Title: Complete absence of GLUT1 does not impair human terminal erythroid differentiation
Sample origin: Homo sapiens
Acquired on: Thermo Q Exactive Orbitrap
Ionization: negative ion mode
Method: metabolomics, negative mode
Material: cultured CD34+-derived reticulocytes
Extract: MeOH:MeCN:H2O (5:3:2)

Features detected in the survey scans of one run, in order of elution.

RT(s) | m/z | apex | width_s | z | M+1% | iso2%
222 | 240.0763 | 2.3e4 | 9 | - | - | -
222 | 297.2432 | 2.0e4 | 8 | - | - | -
222 | 315.0750 | 2.0e4 | 13 | - | - | -
222 | 200.9853 | 1.9e4 | 7 | - | - | -
222 | 790.5947 | 1.8e4 | 2 | - | - | -
222 | 726.5445 | 1.7e4 | 5 | - | - | -
222 | 97.0642 | 1.4e4 | 8 | - | - | -
222 | 219.0869 | 1.4e4 | 7 | - | - | -
222 | 135.0436 | 1.3e4 | 13 | - | - | -
223 | 752.5624 | 4.4e4 | 5 | 1 | 62 | -
223 | 728.5590 | 4.1e4 | 4 | 1 | 50 | -
223 | 736.4925 | 3.7e4 | 4 | 1 | 47 | -
223 | 288.0722 | 3.6e4 | 6 | - | - | -
223 | 137.0342 | 3.2e4 | 6 | - | - | -
223 | 759.6163 | 2.0e4 | 1 | - | - | -
223 | 233.1541 | 1.7e4 | 12 | - | - | -
223 | 702.5435 | 1.6e4 | 6 | - | - | -
223 | 221.0811 | 1.5e4 | 4 | - | - | -
223 | 596.1210 | 1.4e4 | 5 | - | - | -
223 | 715.6096 | 1.4e4 | 6 | - | - | -
223 | 144.0441 | 1.4e4 | 8 | - | - | -
223 | 218.8514 | 1.4e4 | 3 | - | - | -
223 | 287.1133 | 1.2e4 | 3 | - | - | -
223 | 849.5957 | 1.2e4 | 3 | - | - | -
223 | 778.5581 | 6.4e4 | 3 | 1 | 60 | -
223 | 842.5913 | 5.8e4 | 3 | 1 | 55 | -
223 | 770.5698 | 5.0e4 | 3 | 1 | 35 | -
223 | 802.5593 | 5.0e4 | 3 | 1 | 45 | -
223 | 142.9235 | 3.9e4 | 4 | - | - | -
223 | 161.9342 | 3.5e4 | 5 | - | - | -
223 | 796.5120 | 3.5e4 | 3 | 1 | 54 | -
223 | 245.1025 | 2.9e4 | 9 | - | - | -
223 | 886.5569 | 2.6e4 | 3 | - | - | -
223 | 305.0323 | 2.4e4 | 2 | - | - | -
223 | 229.1074 | 2.4e4 | 4 | - | - | -
223 | 695.4649 | 2.4e4 | 4 | - | - | -
223 | 269.2120 | 2.3e4 | 15 | - | - | -
223 | 468.1351 | 2.1e4 | 2 | - | - | -
223 | 242.1756 | 2.0e4 | 6 | - | - | -
223 | 205.0529 | 1.9e4 | 5 | - | - | -
223 | 782.4964 | 1.9e4 | 2 | - | - | -
223 | 828.5753 | 1.9e4 | 3 | - | - | -
223 | 95.0234 | 1.8e4 | 13 | - | - | -
223 | 259.1184 | 1.8e4 | 9 | - | - | -
223 | 673.4826 | 1.8e4 | 2 | - | - | -
223 | 720.4973 | 1.8e4 | 8 | - | - | -
223 | 273.1341 | 1.8e4 | 10 | - | - | -
223 | 470.2607 | 1.5e4 | 4 | - | - | -
223 | 257.1026 | 1.5e4 | 10 | - | - | -
223 | 157.0242 | 1.4e4 | 2 | - | - | -
223 | 177.0577 | 1.3e4 | 9 | - | - | -
223 | 910.4538 | 5.8e4 | 2 | 1 | 61 | -
223 | 760.5137 | 4.7e4 | 3 | 1 | 35 | -
223 | 824.5432 | 3.1e4 | 3 | 1 | 70 | -
223 | 558.3324 | 2.2e4 | 6 | - | - | -
223 | 792.5775 | 1.9e4 | 3 | - | - | -
223 | 774.5652 | 1.9e4 | 2 | - | - | -
223 | 784.5128 | 1.6e4 | 2 | - | - | -
223 | 257.1390 | 1.6e4 | 9 | - | - | -
223 | 144.0652 | 1.5e4 | 5 | - | - | -
224 | 341.1085 | 3.6e4 | 2 | - | - | -
224 | 159.0399 | 2.0e4 | 2 | - | - | -
224 | 173.0556 | 1.8e4 | 2 | - | - | -
224 | 217.0710 | 1.3e4 | 3 | - | - | -
224 | 568.3615 | 6.2e4 | 3 | 1 | 28 | -
224 | 470.1510 | 5.1e4 | 2 | - | - | -
224 | 138.8886 | 4.6e4 | 5 | - | - | -
224 | 152.9850 | 4.5e4 | 2 | - | - | -
224 | 201.0760 | 4.2e4 | 4 | - | - | -
224 | 116.0338 | 4.2e4 | 6 | - | - | -
224 | 189.0578 | 3.7e4 | 5 | - | - | -
224 | 170.0447 | 3.6e4 | 3 | - | - | -
224 | 142.0496 | 3.5e4 | 7 | - | - | -
224 | 175.0420 | 3.5e4 | 4 | - | - | -
224 | 379.0822 | 3.0e4 | 2 | - | - | -
224 | 163.0420 | 2.3e4 | 6 | - | - | -
224 | 308.0984 | 2.0e4 | 2 | - | - | -
224 | 229.0712 | 2.0e4 | 2 | - | - | -
224 | 203.0916 | 2.0e4 | 2 | - | - | -
224 | 217.1074 | 1.9e4 | 2 | - | - | -
224 | 114.0545 | 1.9e4 | 3 | - | - | -
224 | 213.0761 | 1.6e4 | 5 | - | - | -
224 | 118.8981 | 1.6e4 | 6 | - | - | -
224 | 858.5256 | 1.5e4 | 2 | - | - | -
224 | 347.1347 | 1.5e4 | 2 | - | - | -
224 | 217.0291 | 1.5e4 | 2 | - | - | -
224 | 158.0446 | 1.4e4 | 2 | - | - | -
224 | 155.0701 | 1.3e4 | 6 | - | - | -
224 | 887.5610 | 1.2e4 | 2 | - | - | -
225 | 138.9692 | 6.3e4 | 3 | - | - | -
225 | 286.9109 | 5.8e4 | 2 | - | - | -
225 | 115.0749 | 5.1e4 | 6 | - | - | -
225 | 131.0335 | 5.0e4 | 3 | - | - | -
225 | 743.1391 | 5.0e4 | 9 | 1 | 61 | 57
225 | 85.0278 | 4.9e4 | 4 | - | - | -
225 | 832.5109 | 4.6e4 | 4 | 1 | 65 | -
225 | 297.0468 | 4.4e4 | 10 | - | - | -
225 | 92.9997 | 4.2e4 | 8 | - | - | -
225 | 173.0444 | 3.9e4 | 8 | - | - | -
225 | 159.0470 | 3.7e4 | 11 | - | - | -
